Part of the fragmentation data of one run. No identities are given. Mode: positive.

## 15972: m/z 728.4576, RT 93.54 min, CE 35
Mass	Relative
457.1488	166
480.1691	240
513.4668	999
531.5789	270
582.0517	184
594.6500	149
599.4770	426
682.2040	137
710.5152	543
711.3553	154

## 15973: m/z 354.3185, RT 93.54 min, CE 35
Mass	Relative
129.0225	41
295.2569	75
312.7344	144
313.3536	774
326.2784	45
331.1588	322
336.2267	999

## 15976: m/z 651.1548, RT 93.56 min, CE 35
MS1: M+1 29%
Mass	Relative
271.0885	999
272.1212	866
433.4882	48
434.1544	70
475.5231	49
476.2200	50
519.1050	201
520.1887	988
566.1374	124
633.6502	129

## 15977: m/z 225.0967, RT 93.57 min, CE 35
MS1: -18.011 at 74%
Mass	Relative
169.1006	282
179.1099	133
183.0090	919
183.9570	679
189.1142	169
197.0915	239
201.8001	85
206.9757	999
208.9300	127
210.1557	347

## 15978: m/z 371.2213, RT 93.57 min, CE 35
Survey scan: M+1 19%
Mass	Relative
131.0802	74
133.0016	111
165.0435	77
235.1501	61
239.1461	116
282.9559	139
313.2957	77
352.2097	188
353.2866	999
354.9016	529

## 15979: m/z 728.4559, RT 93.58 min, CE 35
Mass	Relative
513.0705	312
531.2377	999
534.5588	429
598.6631	441
599.5449	878
620.8860	324
623.3868	327
709.7845	324
710.6160	371
711.4270	474

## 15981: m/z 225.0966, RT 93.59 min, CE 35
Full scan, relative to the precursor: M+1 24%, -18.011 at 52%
Mass	Relative
165.1253	113
168.9695	220
178.9450	137
183.1334	999
183.9124	633
189.0413	117
197.1048	141
207.0061	777
208.1007	141
210.0636	121

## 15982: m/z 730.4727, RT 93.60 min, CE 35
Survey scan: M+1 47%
Mass	Relative
445.2487	101
453.5060	87
475.5282	114
501.3678	641
533.4105	830
559.4957	85
627.2320	94
677.4266	999
695.2693	228
711.7477	130

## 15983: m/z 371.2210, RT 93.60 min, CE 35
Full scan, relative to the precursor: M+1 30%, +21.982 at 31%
Mass	Relative
164.9898	100
237.1111	177
283.1136	89
296.7987	110
325.2365	119
339.1416	105
340.0640	80
352.3036	412
353.2582	999
354.9523	355

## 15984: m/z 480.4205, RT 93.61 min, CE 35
Mass	Relative
277.2990	228
299.2469	268
319.3506	262
368.1502	287
391.0201	338
420.3267	919
421.2256	413
422.4370	216
461.6707	476
462.3801	999

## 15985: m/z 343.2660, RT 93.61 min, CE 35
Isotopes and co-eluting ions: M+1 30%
Mass	Relative
108.9566	42
123.0899	50
249.2544	80
254.9991	65
301.2410	102
307.1479	63
325.3226	999

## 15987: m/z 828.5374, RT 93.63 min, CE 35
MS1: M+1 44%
Mass	Relative
284.0317	52
421.0269	54
478.1359	52
520.3448	59
538.2413	80
548.4565	182
613.6415	61
666.3499	60
796.5700	999
809.7501	175

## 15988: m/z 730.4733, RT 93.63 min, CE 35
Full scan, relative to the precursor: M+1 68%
Mass	Relative
453.1437	177
501.4283	901
533.3381	999
645.1122	184
663.3730	130
677.2310	802
677.8398	101
694.3012	195
695.0164	333
712.8661	181

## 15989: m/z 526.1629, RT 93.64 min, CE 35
Mass	Relative
347.6747	433
353.1838	462
354.3218	498
356.4205	307
359.3115	542
391.3226	356
406.3563	655
471.8394	379
507.3150	633
509.2798	999

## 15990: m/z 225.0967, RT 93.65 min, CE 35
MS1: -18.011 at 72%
Mass	Relative
119.0043	80
155.0668	79
169.1018	161
183.0448	348
184.0086	619
188.9880	220
197.1625	72
207.0635	999
208.0461	75
210.1695	147

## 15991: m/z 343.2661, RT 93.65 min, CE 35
Mass	Relative
123.0821	68
137.1171	41
174.9721	58
301.2321	47
307.3056	66
325.2286	999

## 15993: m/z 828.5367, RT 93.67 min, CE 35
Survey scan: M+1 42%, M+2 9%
Mass	Relative
405.2582	63
502.3146	99
548.5970	151
566.1930	115
654.4329	76
665.6122	99
676.7111	86
705.2404	151
795.9587	154
796.5961	999

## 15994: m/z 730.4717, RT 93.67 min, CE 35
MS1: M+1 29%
Mass	Relative
501.4164	596
532.8480	286
533.4907	673
627.2884	215
645.3383	109
659.3251	120
663.1758	110
677.3454	999
694.3033	163
695.1995	380

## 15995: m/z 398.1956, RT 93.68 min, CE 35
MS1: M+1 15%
Mass	Relative
123.0847	193
135.1487	531
176.9594	200
223.1425	171
247.0860	319
340.3934	221
363.0850	170
379.2540	958
380.2603	999
381.2183	588

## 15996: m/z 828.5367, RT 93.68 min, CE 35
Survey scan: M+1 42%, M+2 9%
Mass	Relative
352.3586	163
523.3545	134
549.0833	137
614.3964	134
697.4471	227
699.1619	175
743.7086	203
797.5931	999
811.1663	454
812.0955	436

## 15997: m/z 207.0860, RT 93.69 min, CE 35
Mass	Relative
95.0462	51
109.0991	46
119.0663	78
123.0474	448
133.0759	271
147.0158	159
149.0584	115
150.9737	254
161.1014	105
189.1716	999

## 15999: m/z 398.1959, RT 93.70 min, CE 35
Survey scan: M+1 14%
Mass	Relative
135.0704	370
247.0697	237
335.4058	113
338.2354	97
362.0535	304
367.1555	284
379.3793	676
380.3055	999
381.3013	474
389.4753	123

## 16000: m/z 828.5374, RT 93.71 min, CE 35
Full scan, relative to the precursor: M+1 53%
Mass	Relative
457.0788	131
517.6079	87
520.3350	164
548.3287	196
566.5942	90
613.4734	91
666.2062	100
796.4517	999
810.3726	163
811.0904	96

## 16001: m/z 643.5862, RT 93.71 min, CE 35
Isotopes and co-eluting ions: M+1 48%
Mass	Relative
395.2382	125
435.2875	113
441.1465	124
475.2616	120
481.1919	116
495.2380	144
553.4053	130
569.3986	268
613.2632	124
625.3514	999

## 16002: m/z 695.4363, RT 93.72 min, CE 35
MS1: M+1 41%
Mass	Relative
315.1663	303
351.1989	306
449.3279	336
522.0090	358
581.4554	304
583.3868	521
607.4703	430
635.2480	382
663.6782	418
677.2639	999

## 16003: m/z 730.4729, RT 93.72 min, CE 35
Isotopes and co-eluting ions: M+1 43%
Mass	Relative
501.4936	200
502.3770	636
523.0071	172
533.3108	219
534.4308	719
619.4473	167
677.9795	311
678.5906	999
696.3365	235
713.5847	133

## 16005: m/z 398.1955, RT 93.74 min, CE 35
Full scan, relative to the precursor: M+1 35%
Mass	Relative
135.1447	867
150.9341	127
221.9821	131
223.2576	140
224.0391	114
247.0006	582
367.4526	373
379.2527	371
380.3079	999
381.1797	666

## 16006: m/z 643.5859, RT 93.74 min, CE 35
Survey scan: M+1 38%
Mass	Relative
351.1952	255
421.2512	250
446.2861	219
511.3882	225
569.4302	334
583.5190	268
585.3763	395
609.2956	202
625.4796	999
626.2791	209

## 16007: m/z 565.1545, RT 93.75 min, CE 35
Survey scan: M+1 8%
Mass	Relative
271.0610	999
433.1431	332
546.7020	90
547.4550	42

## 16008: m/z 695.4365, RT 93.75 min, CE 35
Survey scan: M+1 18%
Mass	Relative
265.7017	161
319.2125	155
463.4099	244
562.5646	252
565.2908	248
633.2568	192
639.3460	176
649.4091	324
664.6458	181
677.4329	999

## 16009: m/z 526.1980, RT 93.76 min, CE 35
Mass	Relative
306.0524	238
367.2388	455
371.2644	418
379.2820	486
438.3162	225
468.7167	277
496.2708	459
507.5118	365
508.2631	999
509.2004	245

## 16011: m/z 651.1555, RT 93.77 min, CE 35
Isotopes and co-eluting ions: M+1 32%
Mass	Relative
271.1489	999
433.0706	70
519.1877	661
565.0975	72

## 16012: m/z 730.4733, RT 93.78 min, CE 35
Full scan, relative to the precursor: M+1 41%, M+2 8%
Mass	Relative
476.3954	83
484.5427	165
501.2689	118
502.5320	415
533.4493	240
534.4118	709
619.6068	80
664.2994	101
678.3889	999
695.9770	302

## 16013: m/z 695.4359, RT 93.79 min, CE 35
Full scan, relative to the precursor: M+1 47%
Mass	Relative
315.2991	477
421.3095	469
425.7015	432
523.5006	595
537.0639	607
583.1325	666
595.5140	570
663.3041	999
664.2689	873
677.4323	796

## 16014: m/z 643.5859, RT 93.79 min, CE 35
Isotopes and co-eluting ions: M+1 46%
Mass	Relative
323.3951	273
394.0524	280
455.3265	315
515.2958	256
550.5236	262
569.5839	298
597.5125	543
607.4790	431
625.4776	999
626.3320	595

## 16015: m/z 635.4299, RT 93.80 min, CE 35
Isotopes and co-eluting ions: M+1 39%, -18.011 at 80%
Mass	Relative
270.9945	392
339.2383	272
377.3890	338
419.4533	402
547.5773	312
561.5137	492
575.4573	794
600.0338	281
617.2340	999
617.9755	257

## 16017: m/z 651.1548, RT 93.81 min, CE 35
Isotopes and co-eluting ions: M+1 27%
Mass	Relative
271.1472	999
433.1075	45
519.1237	638
565.1262	49

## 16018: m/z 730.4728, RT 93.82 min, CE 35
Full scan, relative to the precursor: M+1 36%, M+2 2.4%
Mass	Relative
484.4182	119
501.4348	197
502.4995	556
533.8873	370
534.5185	683
646.0187	109
678.1456	999
695.6011	355
696.2521	195
713.4207	169

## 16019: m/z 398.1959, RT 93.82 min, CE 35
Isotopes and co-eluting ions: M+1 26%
Mass	Relative
194.8918	145
198.8905	110
255.1710	127
267.1539	294
299.1222	95
309.1660	99
325.2626	101
339.1501	158
367.2230	161
381.3997	999

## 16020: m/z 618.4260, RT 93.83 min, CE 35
Mass	Relative
221.1916	231
255.1928	208
259.3024	157
337.3604	210
383.2770	174
414.2708	187
567.4022	193
582.2877	816
599.9405	431
600.5781	999

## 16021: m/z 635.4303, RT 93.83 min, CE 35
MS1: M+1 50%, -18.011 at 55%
Mass	Relative
421.3922	188
489.3101	214
535.5679	222
547.3844	349
575.4279	484
576.4873	180
577.1666	427
591.2454	180
617.3681	999
618.3165	225

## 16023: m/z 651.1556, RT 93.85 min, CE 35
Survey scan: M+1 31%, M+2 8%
Mass	Relative
271.0371	999
433.0322	46
519.1530	588
564.9561	60

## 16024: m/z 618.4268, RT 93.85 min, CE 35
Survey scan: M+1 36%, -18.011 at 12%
Mass	Relative
209.1769	131
282.1779	110
359.1960	108
363.2617	147
414.3864	294
490.3353	153
564.4201	102
582.3735	638
599.7836	192
600.5046	999

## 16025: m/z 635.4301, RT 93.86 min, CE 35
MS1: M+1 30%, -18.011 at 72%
Mass	Relative
271.0700	156
489.4977	132
491.2495	196
494.6017	148
533.4400	145
547.4822	141
575.6390	503
577.3334	187
599.7753	278
617.3274	999

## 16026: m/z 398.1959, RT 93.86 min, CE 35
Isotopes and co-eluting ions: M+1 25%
Mass	Relative
135.9151	558
248.0339	460
267.1994	508
283.1432	465
311.3329	427
327.2399	419
340.8313	412
353.2382	583
367.2317	728
380.7608	999

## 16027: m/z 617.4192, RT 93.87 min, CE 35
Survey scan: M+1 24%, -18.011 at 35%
Mass	Relative
365.2960	98
371.3417	89
377.1746	95
379.3162	89
409.2462	95
431.4490	483
499.4563	99
559.4506	210
599.4259	999
600.1628	96

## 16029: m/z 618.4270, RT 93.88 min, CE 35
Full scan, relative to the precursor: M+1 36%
Mass	Relative
221.1411	325
233.1458	248
255.2095	205
365.0083	187
383.2628	314
414.3333	228
490.2764	180
582.2856	999
599.8243	243
600.5875	559

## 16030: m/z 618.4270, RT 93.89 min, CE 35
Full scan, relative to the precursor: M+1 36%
Mass	Relative
233.0359	168
256.1751	186
337.2439	191
379.3135	192
415.4601	305
427.1425	332
491.4232	247
565.1933	195
583.3119	820
601.4131	999

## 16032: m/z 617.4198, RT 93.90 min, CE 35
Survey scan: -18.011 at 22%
Mass	Relative
221.2400	188
225.0468	226
275.0903	172
335.0931	166
391.3596	238
431.4548	297
557.0329	200
581.6406	283
598.9321	330
599.5786	999

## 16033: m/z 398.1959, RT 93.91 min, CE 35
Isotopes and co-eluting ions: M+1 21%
Mass	Relative
135.0555	240
251.0833	297
255.0276	156
267.1208	335
296.9054	179
299.2700	214
311.0747	316
325.2176	165
380.7483	231
381.3612	999

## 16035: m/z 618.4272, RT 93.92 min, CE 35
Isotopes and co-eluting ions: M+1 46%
Mass	Relative
226.2751	127
255.2295	199
365.3214	124
375.2382	136
382.2513	127
415.3594	392
427.2536	145
559.3585	161
583.3027	999
601.4819	833

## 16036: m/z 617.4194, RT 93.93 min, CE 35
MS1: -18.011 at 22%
Mass	Relative
207.1630	58
209.0909	54
247.3035	78
423.4954	52
431.3289	235
497.4314	51
559.4467	90
573.5895	76
581.1671	73
599.4791	999

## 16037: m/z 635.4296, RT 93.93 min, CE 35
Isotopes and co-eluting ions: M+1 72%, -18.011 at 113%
Mass	Relative
356.2661	389
490.5898	375
519.4803	413
566.6332	461
576.4661	460
578.3665	377
608.5578	362
617.6739	845
618.4414	911
619.3292	999

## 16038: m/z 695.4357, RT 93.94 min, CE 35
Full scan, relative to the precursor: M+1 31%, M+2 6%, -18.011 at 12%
Mass	Relative
550.5730	231
614.6075	267
637.2812	253
646.4152	239
650.4016	429
653.4877	234
665.2989	240
677.7319	386
678.4637	999
679.3137	238

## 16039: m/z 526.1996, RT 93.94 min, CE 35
Mass	Relative
209.2310	566
351.3905	407
359.4110	256
361.7954	375
368.0555	328
370.7260	370
467.3421	323
491.4937	232
507.5182	999
508.3776	542

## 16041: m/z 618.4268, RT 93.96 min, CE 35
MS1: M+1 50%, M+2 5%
Mass	Relative
225.1376	150
237.1530	159
335.2233	146
400.2943	148
415.4197	153
490.7047	165
559.5331	155
561.5237	280
583.4161	803
601.3366	999

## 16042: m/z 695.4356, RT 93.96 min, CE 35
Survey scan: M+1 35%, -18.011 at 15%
Mass	Relative
232.1838	249
465.1787	243
505.1143	228
533.3145	375
622.3215	343
638.6855	376
653.2982	607
665.5667	332
678.4593	999
679.3815	881

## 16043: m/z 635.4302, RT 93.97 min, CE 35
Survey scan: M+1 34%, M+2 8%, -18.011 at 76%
Mass	Relative
345.2535	181
350.4180	233
481.3231	203
495.4233	495
548.4539	211
574.4468	189
578.4324	239
590.1542	177
618.3978	999
619.2416	191

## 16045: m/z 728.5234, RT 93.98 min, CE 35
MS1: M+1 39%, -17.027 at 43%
Mass	Relative
366.2104	152
513.4503	249
520.2772	194
531.3086	275
545.1059	160
549.0728	335
599.3668	999
615.5052	172
709.9725	525
711.0986	729

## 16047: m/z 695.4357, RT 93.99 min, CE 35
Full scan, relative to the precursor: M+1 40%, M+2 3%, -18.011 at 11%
Mass	Relative
366.2095	196
475.3988	405
478.4238	250
508.4233	182
529.6353	197
555.5365	235
636.4382	223
650.2505	389
678.1328	999
679.1703	410

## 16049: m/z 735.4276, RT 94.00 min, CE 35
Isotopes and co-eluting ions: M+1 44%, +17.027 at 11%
Mass	Relative
485.2341	378
491.2736	999

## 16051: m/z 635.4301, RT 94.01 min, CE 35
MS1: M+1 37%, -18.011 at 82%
Mass	Relative
207.0729	204
472.3225	366
546.7109	234
576.4138	531
577.3586	340
578.3868	208
590.5230	222
600.5390	500
618.4329	999
619.4622	257

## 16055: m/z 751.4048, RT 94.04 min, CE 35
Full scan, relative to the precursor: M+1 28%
Mass	Relative
372.8874	337
445.2106	444
463.0922	345
476.3199	405
491.3157	335
575.3843	330
589.4349	598
676.7556	439
732.3854	428
733.2742	999

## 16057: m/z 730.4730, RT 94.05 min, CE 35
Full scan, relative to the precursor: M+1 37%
Mass	Relative
503.1866	820
534.5619	204
535.4581	678
671.6696	215
679.3528	999
696.5717	417
709.2755	181
713.5649	280
714.3667	419
715.3812	212

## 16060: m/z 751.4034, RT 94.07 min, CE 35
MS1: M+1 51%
Mass	Relative
331.2601	316
418.2081	370
501.3400	719
550.4230	280
579.3195	288
588.5132	538
589.3086	742
691.4875	394
705.1714	287
733.2983	999

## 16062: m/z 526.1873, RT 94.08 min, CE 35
Mass	Relative
343.8394	459
406.3284	339
466.5388	303
467.3461	507
468.5017	313
478.8538	330
506.8018	438
507.5453	932
508.2853	434
509.3110	999

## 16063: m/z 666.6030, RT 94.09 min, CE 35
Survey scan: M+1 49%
Mass	Relative
362.3605	245
392.4627	221
414.4539	317
493.5775	373
494.3815	568
525.3306	514
553.6568	271
591.9949	335
631.1168	249
648.4110	999

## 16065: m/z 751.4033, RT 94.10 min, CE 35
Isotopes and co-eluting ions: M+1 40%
Mass	Relative
337.1188	346
391.4225	390
507.4112	999
559.6362	405
588.3601	431
589.4409	698
691.4829	391
693.3138	341
733.3799	501
734.3813	375

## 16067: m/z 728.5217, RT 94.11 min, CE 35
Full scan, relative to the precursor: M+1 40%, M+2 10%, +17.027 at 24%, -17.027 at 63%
Mass	Relative
513.5593	551
531.4741	710
549.0411	294
597.6100	215
599.6229	999
667.6404	175
668.7816	274
675.5040	209
710.6246	848
711.4102	943

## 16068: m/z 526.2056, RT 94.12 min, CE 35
Mass	Relative
251.0160	413
380.3939	339
385.7840	325
431.1779	401
465.2388	623
466.3821	375
491.3400	328
507.7147	999
508.5035	357
509.3904	816

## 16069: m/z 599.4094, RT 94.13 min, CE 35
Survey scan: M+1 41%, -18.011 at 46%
Mass	Relative
209.1186	109
221.1570	234
285.2285	114
291.3307	108
391.2275	191
431.3028	105
507.3269	258
525.2474	165
563.2637	286
581.4263	999

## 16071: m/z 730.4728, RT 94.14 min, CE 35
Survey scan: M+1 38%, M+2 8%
Mass	Relative
484.4180	241
501.3613	281
502.3307	301
503.5220	855
534.6199	651
535.5024	999
678.9877	774
679.6138	580
696.9390	951
713.5821	237

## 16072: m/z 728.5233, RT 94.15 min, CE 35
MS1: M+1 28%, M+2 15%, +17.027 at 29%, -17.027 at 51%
Mass	Relative
487.8911	216
513.4400	523
531.4708	395
593.6961	204
597.1251	224
599.5136	847
667.0649	230
669.7142	295
692.2891	297
711.0715	999

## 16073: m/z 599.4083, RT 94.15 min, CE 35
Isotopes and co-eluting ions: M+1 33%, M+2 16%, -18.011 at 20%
Mass	Relative
208.8985	145
221.1295	117
263.1713	109
377.2555	161
391.2990	106
523.1756	198
525.5654	188
541.5462	136
563.4752	125
581.4214	999

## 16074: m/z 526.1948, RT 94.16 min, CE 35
Mass	Relative
237.1370	223
260.2419	156
279.0145	159
354.1430	185
375.3305	189
451.9188	192
465.3933	180
480.2332	168
494.8542	508
507.5672	999

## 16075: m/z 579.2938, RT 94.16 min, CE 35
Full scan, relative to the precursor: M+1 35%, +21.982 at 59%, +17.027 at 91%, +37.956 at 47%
Mass	Relative
307.2322	149
340.9393	178
373.2515	338
491.4362	387
501.3039	185
517.2363	151
519.4821	418
543.3554	160
560.2916	212
561.3065	999

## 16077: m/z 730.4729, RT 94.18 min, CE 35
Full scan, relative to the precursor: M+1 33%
Mass	Relative
483.4191	103
501.4644	692
533.3050	999
645.3849	126
663.4091	92
676.8307	93
677.4478	960
694.5103	197
695.1664	306
712.0414	118

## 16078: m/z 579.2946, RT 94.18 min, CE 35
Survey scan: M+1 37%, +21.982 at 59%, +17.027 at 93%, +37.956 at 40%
Mass	Relative
335.2393	180
361.2454	208
377.1721	209
393.3926	243
403.4888	188
449.3102	317
518.7930	184
519.4587	743
521.4333	255
561.3404	999

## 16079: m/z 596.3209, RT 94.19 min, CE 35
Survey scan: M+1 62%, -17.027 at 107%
Mass	Relative
244.9804	198
302.1423	930
306.3185	194
352.2228	217
434.2386	319
463.8227	548
547.2672	191
549.9136	174
578.1954	999
579.2180	250

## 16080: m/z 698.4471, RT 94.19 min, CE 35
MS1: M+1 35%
Mass	Relative
412.3126	58
480.5001	63
483.4044	49
501.3759	999
567.5754	47
609.6125	56
635.1520	82
645.3572	302
663.2470	61
679.9265	89

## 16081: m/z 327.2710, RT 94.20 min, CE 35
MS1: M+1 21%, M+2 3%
Mass	Relative
181.0502	68
183.0165	44
250.9637	138
252.7620	95
255.1525	143
269.3008	51
271.1461	52
297.3019	107
311.2352	999

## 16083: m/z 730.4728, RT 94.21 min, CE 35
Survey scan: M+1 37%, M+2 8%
Mass	Relative
445.4545	58
483.4568	103
501.3820	833
533.3589	999
645.4208	142
663.3436	71
676.8310	69
677.4563	983
694.9070	436
712.2458	114

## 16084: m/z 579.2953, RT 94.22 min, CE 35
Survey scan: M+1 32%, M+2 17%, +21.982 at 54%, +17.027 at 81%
Mass	Relative
309.0907	346
359.1343	257
437.5095	202
461.3889	281
505.3838	999
519.2413	920
521.3087	416
543.3224	263
560.5154	389
561.3226	756

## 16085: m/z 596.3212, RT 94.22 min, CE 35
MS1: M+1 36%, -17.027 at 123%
Mass	Relative
301.9501	768
311.8212	398
388.4543	396
420.2862	409
463.0950	377
537.9444	877
561.2016	703
577.6746	999
578.4954	748
579.4609	435

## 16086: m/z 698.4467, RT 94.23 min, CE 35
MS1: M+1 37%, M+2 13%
Mass	Relative
317.0476	64
483.3398	133
501.4695	999
578.7543	84
627.2231	71
645.3264	375
662.5964	53
663.3095	67
679.9276	101
680.7027	139

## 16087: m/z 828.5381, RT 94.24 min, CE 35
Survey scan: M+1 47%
Mass	Relative
271.0902	999
272.2117	544
520.4377	133
542.4081	76
634.3546	100
666.5750	234
678.5554	84
695.3860	150
696.4109	809
796.4846	628

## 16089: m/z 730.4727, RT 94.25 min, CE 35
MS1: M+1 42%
Mass	Relative
483.3117	89
501.4263	690
533.3636	999
627.3552	73
645.3442	110
663.2595	78
677.4114	837
694.9312	375
711.6395	65
712.3265	55

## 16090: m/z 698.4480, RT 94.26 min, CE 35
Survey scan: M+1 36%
Mass	Relative
445.6915	51
483.5518	68
500.7736	75
501.3983	999
635.0887	55
645.4232	622
662.8129	99
666.3301	51
679.8539	112
680.7465	92

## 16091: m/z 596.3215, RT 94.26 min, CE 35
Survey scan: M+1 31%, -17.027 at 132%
Mass	Relative
302.2032	609
346.1929	383
463.8731	708
501.5098	463
502.5761	306
518.7051	312
534.5967	308
536.3044	290
578.5143	999
579.7275	493

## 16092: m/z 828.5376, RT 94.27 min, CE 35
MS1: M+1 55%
Mass	Relative
271.0692	999
272.0810	368
353.2305	122
548.4111	105
648.3607	111
666.3586	154
695.6989	501
696.3970	662
796.6548	407
809.9826	87

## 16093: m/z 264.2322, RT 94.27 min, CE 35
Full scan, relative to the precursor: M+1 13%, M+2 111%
Mass	Relative
205.1676	999

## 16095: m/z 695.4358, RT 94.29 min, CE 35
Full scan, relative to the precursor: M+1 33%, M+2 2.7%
Mass	Relative
339.2158	341
406.7620	369
467.4536	360
549.4113	318
565.3528	409
580.9348	324
583.3795	746
659.6728	485
663.1979	705
677.3438	999

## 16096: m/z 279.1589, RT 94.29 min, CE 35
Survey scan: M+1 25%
Mass	Relative
124.0603	64
149.0041	867
204.0417	171
204.7900	999
221.1812	158
223.1625	121
235.1227	77
243.1189	64
250.3107	63
261.1693	202

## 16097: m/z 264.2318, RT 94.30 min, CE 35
Mass	Relative
205.1394	999
218.0761	41
246.0890	116

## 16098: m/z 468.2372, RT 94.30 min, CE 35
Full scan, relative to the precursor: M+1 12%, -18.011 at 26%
Mass	Relative
209.0815	277
296.0718	178
377.2942	422
406.3337	203
407.4794	178
408.4163	231
410.2191	255
449.5455	999
450.3079	649
451.4372	262

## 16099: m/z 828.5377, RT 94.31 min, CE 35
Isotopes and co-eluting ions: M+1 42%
Mass	Relative
271.1091	999
272.0781	693
520.3491	95
649.4512	102
666.3019	127
695.6445	448
696.4246	923
774.7075	71
796.6287	429
810.0779	102

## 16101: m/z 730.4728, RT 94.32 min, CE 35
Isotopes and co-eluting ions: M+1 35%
Mass	Relative
501.2762	111
502.3506	579
533.8380	493
534.5110	398
646.4944	71
671.4033	97
678.4161	999
695.2599	81
695.9365	382
713.2840	120

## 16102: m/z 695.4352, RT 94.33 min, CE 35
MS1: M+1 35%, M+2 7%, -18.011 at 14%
Mass	Relative
451.3578	314
477.3115	547
551.3942	332
607.4380	349
617.3229	315
635.3934	421
645.1627	489
663.3755	463
676.2649	395
677.4366	999

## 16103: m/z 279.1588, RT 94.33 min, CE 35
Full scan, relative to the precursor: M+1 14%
Mass	Relative
148.9965	999
166.9344	46
203.1919	57
204.9328	896
221.2161	179
222.8778	84
234.9595	73
243.2600	44
251.0067	43
261.1611	280

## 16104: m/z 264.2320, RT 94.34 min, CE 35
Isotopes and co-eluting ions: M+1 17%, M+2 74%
Mass	Relative
205.1696	999
236.2124	81
246.0708	74

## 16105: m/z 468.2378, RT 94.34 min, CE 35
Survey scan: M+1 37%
Mass	Relative
165.0652	234
193.0823	293
274.0822	411
328.9441	211
407.2910	235
409.3043	304
410.1583	332
423.4055	489
449.7248	762
450.3932	999

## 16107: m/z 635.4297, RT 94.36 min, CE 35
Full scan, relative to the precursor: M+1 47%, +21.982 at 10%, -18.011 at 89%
Mass	Relative
291.3260	79
449.2932	145
503.3104	89
561.5377	82
575.2942	329
577.5042	102
589.4257	114
599.5188	366
617.2921	999
618.2847	159

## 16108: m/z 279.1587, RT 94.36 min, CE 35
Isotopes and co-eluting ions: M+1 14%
Mass	Relative
148.9924	999
204.2480	367
204.9225	925
221.1204	90
223.0144	91
235.0567	45
261.0627	96

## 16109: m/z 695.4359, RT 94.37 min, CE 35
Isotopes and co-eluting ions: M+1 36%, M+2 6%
Mass	Relative
271.3227	188
295.2162	199
493.3474	181
507.5119	230
563.1667	258
594.0952	289
635.5700	249
659.5916	355
663.0335	352
677.5717	999

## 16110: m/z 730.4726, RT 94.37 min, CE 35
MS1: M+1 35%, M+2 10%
Mass	Relative
501.4601	238
502.4352	679
533.2953	202
534.3526	868
619.4070	166
664.2810	142
677.5389	134
678.3723	999
696.1694	281
713.2169	175

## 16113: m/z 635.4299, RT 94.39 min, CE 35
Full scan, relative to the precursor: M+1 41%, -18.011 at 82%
Mass	Relative
403.2722	435
463.5012	255
475.4571	343
505.0535	421
535.4387	378
575.5067	898
589.3300	342
599.0022	999
617.4030	986
618.3629	825

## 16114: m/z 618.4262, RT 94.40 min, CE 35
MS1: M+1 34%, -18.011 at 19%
Mass	Relative
221.1441	115
225.0449	150
255.1783	175
283.2642	115
291.0942	115
414.3531	174
432.3430	217
446.2109	134
582.4039	660
600.4908	999

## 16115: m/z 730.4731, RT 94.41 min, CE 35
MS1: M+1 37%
Mass	Relative
501.4873	166
502.4644	476
533.6168	283
534.3340	950
619.4047	202
646.2034	260
664.1854	88
678.3359	999
695.9675	208
713.6078	82

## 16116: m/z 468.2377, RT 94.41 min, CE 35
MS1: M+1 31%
Mass	Relative
193.0152	202
194.1294	227
205.1106	209
253.9911	298
310.3571	213
347.3092	237
351.2806	201
408.2961	329
440.1838	241
450.4427	999

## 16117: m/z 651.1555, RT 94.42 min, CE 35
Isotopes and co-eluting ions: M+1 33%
Mass	Relative
271.0826	999
519.0888	644
565.0167	47

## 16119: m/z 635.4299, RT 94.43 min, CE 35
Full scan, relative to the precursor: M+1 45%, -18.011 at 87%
Mass	Relative
271.2849	271
481.4177	217
503.3558	214
507.2833	344
547.3592	312
575.4167	597
577.4872	370
581.8243	219
599.2980	438
617.2127	999

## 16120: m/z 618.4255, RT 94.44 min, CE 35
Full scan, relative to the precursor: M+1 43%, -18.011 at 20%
Mass	Relative
233.0884	300
261.1573	227
383.3715	333
414.2195	320
432.3288	312
490.4346	379
567.4716	242
582.4799	818
599.8904	700
600.4949	999

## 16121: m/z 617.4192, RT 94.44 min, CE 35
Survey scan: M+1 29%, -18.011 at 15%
Mass	Relative
263.2331	65
355.4222	77
391.4513	55
515.5206	57
525.4606	62
557.3271	77
559.1828	123
575.4792	70
581.3884	95
599.3682	999

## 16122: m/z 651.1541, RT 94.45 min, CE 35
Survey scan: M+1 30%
Mass	Relative
271.0776	999
433.0620	60
519.1015	628
565.1982	46

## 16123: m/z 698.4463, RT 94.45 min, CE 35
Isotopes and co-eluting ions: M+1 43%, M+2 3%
Mass	Relative
308.6961	107
345.2098	62
369.3256	63
477.1184	62
502.4694	999
628.1890	112
646.4240	863
664.1223	128
680.5545	79
681.3862	139

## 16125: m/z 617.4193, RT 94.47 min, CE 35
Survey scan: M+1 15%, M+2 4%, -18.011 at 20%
Mass	Relative
305.1641	99
377.3330	104
391.2357	121
413.3981	77
431.4473	255
445.5345	63
499.4597	69
559.5318	162
581.3839	171
599.3826	999

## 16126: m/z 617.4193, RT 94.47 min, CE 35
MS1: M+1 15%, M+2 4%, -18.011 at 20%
Mass	Relative
221.0301	103
225.1087	176
255.2927	86
285.0729	102
299.1261	119
347.7712	92
383.0584	116
432.4247	116
582.3705	589
600.3434	999

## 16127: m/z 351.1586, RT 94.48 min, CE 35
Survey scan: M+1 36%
Mass	Relative
177.0191	432
190.9672	999
193.0784	197
229.0728	294
323.2260	145
333.2398	163

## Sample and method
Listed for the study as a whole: Petroselinum crispum, blank sample
MS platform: LTQ-FT (Thermo Fisher Scientific)
Sample: treatment: greenhouse grown; organism: Petroselinum crispum; cultivar: Paramount; tissue: shoot
Title: LC-MS analysis of parsley
